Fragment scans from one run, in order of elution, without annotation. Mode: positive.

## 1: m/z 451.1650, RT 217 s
x <- c(395.0703, 433.1662, 387.1508)
ab <- c(100, 50, 50)

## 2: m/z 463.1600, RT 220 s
x <- c(407.1025, 351.0397, 275.0085)
ab <- c(100, 20, 18)

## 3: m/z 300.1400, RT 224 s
x <- c(283.1640, 282.1839, 241.0916, 254.2996, 264.2110, 271.2653, 244.2137, 265.2125, 268.1420, 258.2896)
ab <- c(100, 87, 23, 15, 15, 13, 13, 8, 8, 7)

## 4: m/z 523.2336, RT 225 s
x <- c(465.1809, 133.0859, 433.1535, 275.2534, 302.7540, 455.0509, 159.8899, 175.2003, 459.5101, 229.8471)
ab <- c(100, 76, 60, 44, 38, 34, 33, 33, 32, 31)

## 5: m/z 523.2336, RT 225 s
x <- c(465.1106, 514.9278, 458.7907, 444.0941, 505.2171, 514.1628, 463.1234, 506.1060, 415.2891, 465.8456)
ab <- c(100, 32, 32, 27, 19, 18, 13, 10, 7, 5)

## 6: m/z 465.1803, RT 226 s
x <- c(433.1531, 387.1766, 409.1175, 331.1282)
ab <- c(100, 64, 35, 4)

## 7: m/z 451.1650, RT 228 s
x <- c(395.0474, 387.1514, 433.1398, 331.0792)
ab <- c(100, 51, 48, 5)

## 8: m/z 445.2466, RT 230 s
x <- c(428.2485, 427.2189, 271.1466, 429.0540, 409.2622, 399.1979, 436.8438, 385.0547, 387.1943, 253.1201)
ab <- c(100, 72, 33, 15, 8, 7, 7, 5, 4, 4)

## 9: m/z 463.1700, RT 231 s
x <- c(407.1027, 463.1678, 351.0399, 275.0086)
ab <- c(100, 46, 21, 16)

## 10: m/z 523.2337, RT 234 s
x <- c(514.8452, 465.1705, 463.2155, 505.2746, 506.2839, 458.8556)
ab <- c(100, 76, 17, 12, 9, 6)

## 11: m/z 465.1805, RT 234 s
x <- c(433.1081, 387.1314, 409.0927, 331.1339)
ab <- c(100, 63, 38, 4)

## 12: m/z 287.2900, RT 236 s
x <- c(147.0549, 269.1425, 128.0706, 227.1407)
ab <- c(100, 18, 14, 4)

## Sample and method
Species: Homo sapiens
Acquired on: LTQ Velos ETD
Study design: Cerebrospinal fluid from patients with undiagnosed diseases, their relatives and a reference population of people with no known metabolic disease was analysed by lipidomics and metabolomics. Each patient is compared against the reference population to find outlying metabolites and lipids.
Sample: material: cerebrospinal fluid; clinical group: reference population, no known metabolic disease; method: LC-MS/MS lipidomics, positive mode
Project: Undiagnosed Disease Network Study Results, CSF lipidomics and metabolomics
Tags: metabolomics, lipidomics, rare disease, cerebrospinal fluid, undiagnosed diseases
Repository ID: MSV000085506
